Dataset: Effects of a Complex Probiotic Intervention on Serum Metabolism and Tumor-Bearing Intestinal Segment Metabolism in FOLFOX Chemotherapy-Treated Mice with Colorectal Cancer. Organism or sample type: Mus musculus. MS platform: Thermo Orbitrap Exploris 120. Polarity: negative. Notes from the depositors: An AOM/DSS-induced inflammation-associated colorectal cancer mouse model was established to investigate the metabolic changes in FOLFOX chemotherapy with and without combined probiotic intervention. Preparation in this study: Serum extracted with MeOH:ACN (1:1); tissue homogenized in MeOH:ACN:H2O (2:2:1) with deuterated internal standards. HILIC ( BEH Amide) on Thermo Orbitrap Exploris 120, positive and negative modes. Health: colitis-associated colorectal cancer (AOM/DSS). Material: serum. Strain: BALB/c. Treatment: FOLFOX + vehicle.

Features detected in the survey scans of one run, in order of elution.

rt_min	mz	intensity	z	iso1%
3.75	114.019	3.7e4	-	-
3.75	125.024	3.7e4	-	-
3.76	193.035	1.5e6	1	7
3.76	272.085	9.3e5	1	10
3.76	131.046	7.1e5	1	6
3.76	302.100	5.7e5	1	9
3.76	131.034	5.6e5	-	-
3.76	103.003	4.9e5	-	-
3.76	210.053	4.7e5	-	-
3.76	99.008	4.4e5	-	-
3.76	187.108	3.4e5	-	-
3.76	299.096	3.2e5	1	17
3.76	228.063	2.5e5	-	-
3.76	138.970	2.3e5	-	-
3.76	285.069	1.7e5	-	-
3.76	113.024	1.4e5	-	-
3.76	77.054	1.2e5	-	-
3.76	168.077	1.1e5	-	-
3.76	120.038	8.1e4	-	-
3.76	361.085	7.9e4	-	-
3.76	94.980	7.9e4	-	-
3.76	231.059	7.1e4	-	-
3.76	236.105	6.9e4	-	-
3.76	231.087	6.8e4	-	-
3.76	113.035	6.6e4	-	-
3.76	102.027	6.5e4	-	-
3.76	249.015	5.5e4	-	-
3.76	245.075	5.4e4	-	-
3.76	224.068	5.2e4	-	-
3.76	139.001	4.4e4	-	-
3.76	420.102	4.1e4	-	-
3.76	175.024	3.9e4	-	-
3.76	85.029	3.8e4	-	-
3.76	90.009	3.8e4	-	-
3.76	174.992	3.7e4	-	-
3.77	188.056	7.5e5	-	-
3.77	189.012	4.2e5	1	4
3.77	201.996	2.6e5	-	-
3.77	200.056	2.1e5	-	-
3.77	278.012	1.5e5	-	-
3.77	258.070	6.5e4	-	-
3.77	206.021	6.3e4	-	-
3.78	121.032	6.9e5	-	-
3.78	216.023	2.2e5	-	-
3.78	175.061	1.1e5	-	-
3.78	220.007	4.3e4	-	-
3.80	418.119	1.2e5	-	-
3.80	142.051	8.9e4	-	-
3.80	148.970	4.7e4	-	-
3.81	214.048	6.1e5	-	-
3.81	246.098	2.1e5	-	-
3.81	330.031	4.1e4	-	-
3.81	299.025	4.1e4	-	-
3.82	161.045	2.2e6	1	6
3.82	143.035	1.4e5	-	-
3.82	246.022	9.2e4	-	-
3.82	342.139	4.9e4	-	-
3.82	99.045	4.1e4	-	-
3.83	174.040	8.4e5	1	6
3.83	104.035	2.1e5	-	-
3.83	253.049	1.2e5	-	-
3.83	131.082	1.2e5	-	-
3.83	256.091	5.6e4	-	-
3.83	254.015	5.0e4	-	-
3.85	174.088	4.2e5	1	6
3.85	404.104	2.3e5	1	14
3.85	259.065	1.5e5	1	8
3.85	401.129	4.6e4	-	-
3.86	147.029	1.7e5	-	-
3.86	205.071	9.1e4	-	-
3.86	156.030	8.8e4	-	-
3.87	237.083	8.9e4	-	-
3.87	168.027	5.1e4	-	-
3.87	243.062	5.0e4	-	-
3.87	343.076	4.0e4	-	-
3.87	340.114	3.7e4	-	-
3.88	146.045	1.2e6	1	6
3.88	152.059	7.9e5	-	-
3.88	231.023	2.2e5	-	-
3.88	237.037	1.6e5	-	-
3.88	416.178	1.2e5	-	-
3.88	324.093	1.2e5	1	15
3.88	173.056	1.1e5	-	-
3.88	250.030	5.9e4	-	-
3.88	365.058	5.0e4	-	-
3.88	359.043	4.8e4	-	-
3.88	321.094	4.1e4	-	-
3.88	256.044	3.7e4	-	-
3.90	288.119	7.0e4	-	-
3.90	673.230	4.4e4	-	-
3.90	307.114	3.8e4	-	-
3.92	174.052	7.1e4	-	-
3.94	352.996	1.6e5	-	-
3.94	354.993	9.9e4	-	-
3.94	356.992	6.2e4	-	-
3.95	300.085	1.9e5	-	-
3.95	226.048	1.3e5	-	-
3.95	321.063	5.0e4	-	-
3.95	382.100	4.2e4	-	-
3.96	217.082	3.9e4	-	-
3.98	133.014	2.3e5	-	-
4.00	239.114	3.1e5	1	10
4.00	563.183	4.8e4	-	-
4.02	386.032	5.7e4	-	-
4.04	172.957	1.9e5	-	-
4.06	133.014	6.7e5	-	-
4.06	225.099	2.6e5	-	-
4.06	162.939	3.7e4	-	-
4.06	310.076	3.6e4	-	-
4.07	235.953	2.8e5	-	-
4.07	313.930	1.8e5	-	-
4.07	278.000	1.3e5	-	-
4.07	232.924	5.7e4	-	-
4.07	88.988	4.4e4	-	-
4.07	236.952	3.9e4	-	-
4.07	162.030	3.9e4	-	-
4.10	288.949	1.6e6	-	-
4.10	366.926	2.9e5	-	-
4.10	191.019	2.4e5	-	-
4.10	300.108	1.2e5	-	-
4.10	203.067	4.6e4	-	-
4.11	128.035	6.9e4	-	-
4.11	112.040	4.8e4	-	-
4.12	195.926	1.9e6	-	-
4.12	236.883	1.8e6	-	-
4.12	176.916	1.5e6	-	-
4.12	254.893	1.2e6	-	-
4.12	336.857	1.1e6	-	-
4.12	97.959	8.9e5	-	-
4.12	314.876	5.6e5	-	-
4.12	232.882	4.1e5	-	-
4.12	280.235	3.6e5	1	19
4.12	79.957	3.4e5	-	-
4.12	352.831	3.0e5	-	-
4.12	292.894	2.9e5	-	-
4.12	218.904	2.8e5	-	-
4.12	118.942	2.7e5	-	-
4.12	314.859	2.4e5	-	-
4.12	179.882	2.4e5	-	-
4.12	176.933	2.4e5	-	-
4.12	198.918	2.2e5	-	-
4.12	116.071	2.2e5	-	-
4.12	330.839	2.1e5	-	-
4.12	88.040	1.7e5	-	-
4.12	338.853	1.6e5	-	-
4.12	327.232	1.5e5	1	27
4.12	458.801	1.5e5	-	-
4.12	123.902	1.4e5	-	-
4.12	112.051	1.4e5	-	-
4.12	198.927	1.3e5	-	-
4.12	178.912	1.1e5	-	-
4.12	156.926	9.6e4	-	-
4.12	112.985	9.0e4	-	-
4.12	277.216	9.0e4	-	-
4.12	114.056	8.4e4	-	-
4.12	125.899	7.2e4	-	-
4.12	125.024	7.1e4	-	-
4.12	234.903	6.2e4	-	-
4.12	294.886	6.1e4	-	-
4.12	147.946	5.9e4	-	-
4.12	162.048	5.4e4	-	-
4.12	257.239	5.2e4	-	-
4.12	71.014	4.9e4	-	-
4.12	199.133	4.4e4	-	-
4.14	89.024	1.8e6	1	4
4.14	456.807	7.2e5	-	-
4.14	259.838	5.3e5	-	-
4.14	472.781	4.6e5	-	-
4.14	103.040	3.2e5	-	-
4.14	253.216	2.5e5	1	19
4.14	73.029	2.4e5	-	-
4.14	130.087	1.8e5	-	-
4.14	488.754	9.0e4	-	-
4.14	178.962	8.3e4	-	-
4.14	113.024	8.3e4	-	-
4.14	578.751	7.8e4	-	-
4.14	151.061	7.4e4	-	-
4.14	261.834	6.5e4	-	-
4.14	196.910	6.5e4	-	-
4.14	171.910	6.5e4	-	-
4.14	121.029	6.1e4	-	-
4.14	90.009	5.9e4	-	-
4.14	283.255	4.9e4	-	-
4.14	171.102	4.8e4	-	-
4.14	142.051	4.6e4	-	-
4.14	149.046	3.7e4	-	-
4.15	141.016	1.7e6	-	-
4.15	303.232	3.6e5	1	26
4.15	576.756	3.5e5	-	-
4.15	196.885	3.1e5	-	-
4.15	592.730	3.1e5	-	-
4.15	158.993	2.5e5	1	10
4.15	175.936	2.0e5	1	22
4.15	696.703	1.8e5	-	-
4.15	712.678	1.5e5	-	-
4.15	94.980	1.1e5	-	-
4.15	297.243	9.9e4	-	-
4.15	295.227	8.5e4	-	-
4.15	832.627	7.2e4	-	-
4.15	305.248	6.9e4	-	-
4.15	102.056	6.4e4	-	-
4.15	131.035	6.1e4	-	-
4.15	111.020	5.1e4	-	-
4.15	283.104	5.0e4	-	-
4.15	256.960	4.7e4	-	-
4.15	75.008	4.3e4	-	-
4.16	304.981	6.7e5	-	-
4.16	330.891	4.6e5	-	-
4.16	254.910	4.3e5	-	-
4.16	274.103	4.1e5	1	9
4.16	253.913	4.1e5	-	-
4.16	207.014	2.1e5	-	-
4.16	348.902	1.8e5	-	-
4.16	272.918	1.4e5	-	-
4.16	112.937	1.3e5	-	-
4.16	298.915	1.3e5	-	-
4.16	312.880	1.2e5	-	-
4.16	478.789	1.1e5	-	-
4.16	358.838	1.0e5	-	-
4.16	408.868	9.9e4	-	-
4.16	286.970	9.5e4	-	-
4.16	238.891	9.0e4	-	-
4.16	116.982	9.0e4	-	-
4.16	494.763	7.3e4	-	-
4.16	372.070	6.8e4	-	-
4.16	374.814	6.5e4	-	-
4.16	332.887	5.2e4	-	-
4.16	218.943	5.0e4	-	-
4.16	380.822	4.7e4	-	-
4.16	374.897	4.4e4	-	-
4.17	269.942	8.0e5	-	-
4.17	348.915	7.8e5	1	20
4.17	198.953	4.2e5	-	-
4.17	135.029	3.8e5	-	-
4.17	312.855	3.7e5	-	-
4.17	271.938	3.6e5	1	18
4.17	312.985	3.4e5	1	13
4.17	310.854	2.7e5	-	-
4.17	309.855	2.3e5	-	-
4.17	306.856	2.2e5	-	-
4.17	347.919	2.0e5	-	-
4.17	177.003	1.8e5	-	-
4.17	272.935	1.8e5	-	-
4.17	240.870	1.7e5	-	-
4.17	311.855	1.7e5	-	-
4.17	115.003	1.7e5	-	-
4.17	390.832	1.7e5	-	-
4.17	235.008	1.6e5	-	-
4.17	220.939	1.5e5	-	-
4.17	372.970	1.4e5	-	-
4.17	470.900	1.3e5	-	-
4.17	238.869	1.3e5	-	-
4.17	260.872	1.3e5	-	-
4.17	237.870	1.3e5	-	-
4.17	308.854	1.3e5	-	-
4.17	392.922	1.3e5	-	-
4.17	388.831	1.2e5	-	-
4.17	234.871	1.2e5	-	-
4.17	426.894	1.1e5	-	-
4.17	314.946	1.1e5	-	-
4.17	387.832	1.1e5	-	-
4.17	226.995	1.1e5	-	-
4.17	197.957	1.1e5	-	-
4.17	311.989	1.0e5	-	-
4.17	239.871	8.8e4	-	-
4.17	122.024	8.6e4	-	-
4.17	294.993	8.3e4	-	-
4.17	283.067	7.9e4	-	-
4.17	391.926	7.8e4	-	-
4.17	384.833	7.7e4	-	-
4.17	392.834	7.6e4	-	-
4.17	389.832	7.5e4	-	-
4.17	236.870	7.4e4	-	-
4.17	386.831	6.8e4	-	-
4.17	268.973	6.7e4	-	-
4.17	390.962	6.7e4	-	-
4.17	216.964	6.6e4	-	-
4.17	242.872	6.5e4	-	-
4.17	138.970	5.6e4	-	-
4.17	153.991	5.0e4	-	-
4.17	181.937	5.0e4	-	-
4.17	351.072	4.2e4	-	-
4.17	354.901	3.8e4	-	-
4.17	233.077	3.8e4	-	-
4.19	88.988	1.8e6	-	-
4.19	287.952	1.6e6	-	-
4.19	366.926	1.2e6	1	17
4.19	330.996	7.9e5	1	14
4.19	289.948	7.8e5	1	16
4.19	290.945	3.9e5	-	-
4.19	282.975	3.7e5	-	-
4.19	314.964	3.3e5	1	12
4.19	365.930	3.2e5	-	-
4.19	209.975	2.3e5	-	-
4.19	329.999	2.1e5	-	-
4.19	291.082	2.0e5	-	-
4.19	444.903	1.7e5	1	25
4.19	111.008	1.7e5	-	-
4.19	408.973	1.6e5	1	22
4.19	132.030	1.6e5	-	-
4.19	192.961	1.1e5	-	-
4.19	134.017	1.1e5	-	-
4.19	333.058	1.1e5	-	-
4.19	281.978	9.9e4	-	-
4.19	200.944	9.4e4	-	-
4.19	273.882	9.2e4	-	-
4.19	313.968	8.2e4	-	-
4.19	276.847	7.1e4	-	-
4.19	282.948	6.7e4	-	-
4.19	351.056	6.5e4	-	-
4.19	396.069	5.7e4	-	-
4.19	360.952	5.3e4	-	-
4.19	283.974	4.9e4	-	-
4.19	211.971	4.7e4	-	-
4.19	212.969	4.3e4	-	-
4.19	443.907	4.2e4	-	-
4.19	247.082	4.0e4	-	-
4.19	199.953	3.9e4	-	-
4.19	407.976	3.8e4	-	-
4.20	96.960	6.8e5	-	-
4.20	85.029	4.6e5	1	6
4.21	111.008	7.8e5	1	5
4.21	225.007	6.8e5	-	-
4.21	187.024	1.5e5	-	-
4.21	200.965	1.4e5	-	-
4.21	143.034	8.0e4	-	-
4.21	604.208	4.3e4	-	-
4.23	317.098	2.4e5	-	-
4.24	303.082	1.2e6	1	13
4.24	212.980	9.4e5	-	-
4.24	285.072	8.2e5	1	14
4.24	173.965	1.3e5	-	-
4.24	209.012	9.4e4	-	-
4.24	101.981	6.1e4	-	-
4.25	101.024	6.9e5	-	-
4.25	110.970	7.9e4	-	-
4.25	563.181	6.1e4	-	-
4.25	503.161	3.7e4	-	-
4.27	133.014	1.9e6	-	-
4.27	88.988	1.9e6	1	2
4.27	210.991	1.2e6	-	-
4.27	210.972	9.5e5	-	-
4.27	351.011	5.1e5	-	-
4.27	171.006	5.1e5	1	3
4.27	164.011	4.3e5	-	-
4.27	236.987	3.0e5	-	-
4.27	262.953	2.9e5	-	-
4.27	166.014	2.0e5	-	-
4.27	395.063	1.8e5	-	-
4.27	433.014	1.8e5	-	-
4.27	426.997	1.6e5	-	-
4.27	261.001	1.5e5	-	-
4.27	138.980	1.3e5	-	-
4.27	366.985	1.1e5	-	-
4.27	335.042	1.0e5	-	-
4.27	424.048	7.1e4	-	-
4.27	235.991	6.9e4	-	-
4.27	351.056	6.4e4	-	-
4.27	238.986	6.1e4	-	-
4.27	326.960	5.4e4	-	-
4.27	294.934	5.3e4	-	-
4.27	394.066	4.4e4	-	-
4.27	228.975	4.2e4	-	-
4.27	248.983	3.9e4	-	-
4.27	174.992	3.9e4	-	-
4.27	313.002	3.8e4	-	-
4.27	323.061	3.7e4	-	-
4.28	246.061	2.8e5	-	-
4.28	228.051	1.0e5	-	-
4.28	189.040	9.2e4	-	-
4.28	155.034	8.1e4	-	-
4.28	300.048	6.8e4	-	-
4.28	209.008	5.3e4	-	-
4.28	138.987	4.7e4	-	-
4.29	206.996	5.3e4	-	-
4.30	595.770	1.4e5	2	56
4.30	229.010	7.4e4	-	-
4.32	175.024	1.6e6	1	7
4.32	157.014	1.8e5	-	-
4.34	467.090	6.5e4	-	-
4.36	132.030	7.1e4	-	-
4.40	616.192	1.4e5	2	47
4.40	794.823	1.4e5	2	69
4.41	318.094	3.6e4	-	-
4.44	673.281	5.1e4	-	-
4.45	141.016	7.3e5	-	-
4.45	710.814	1.9e5	2	65
4.45	158.993	1.6e5	-	-
4.46	660.291	1.8e5	2	76
4.48	101.024	4.1e5	-	-
4.49	174.988	3.0e5	1	7
4.52	781.317	4.0e5	2	84
4.54	803.829	9.4e4	2	100
4.54	696.283	4.5e4	1	35
4.54	203.103	3.8e4	-	-
4.56	141.016	9.9e5	-	-
4.56	101.024	6.6e5	1	6
4.56	829.842	2.2e5	2	81
4.56	545.565	2.0e5	3	94
4.56	259.022	1.7e5	-	-
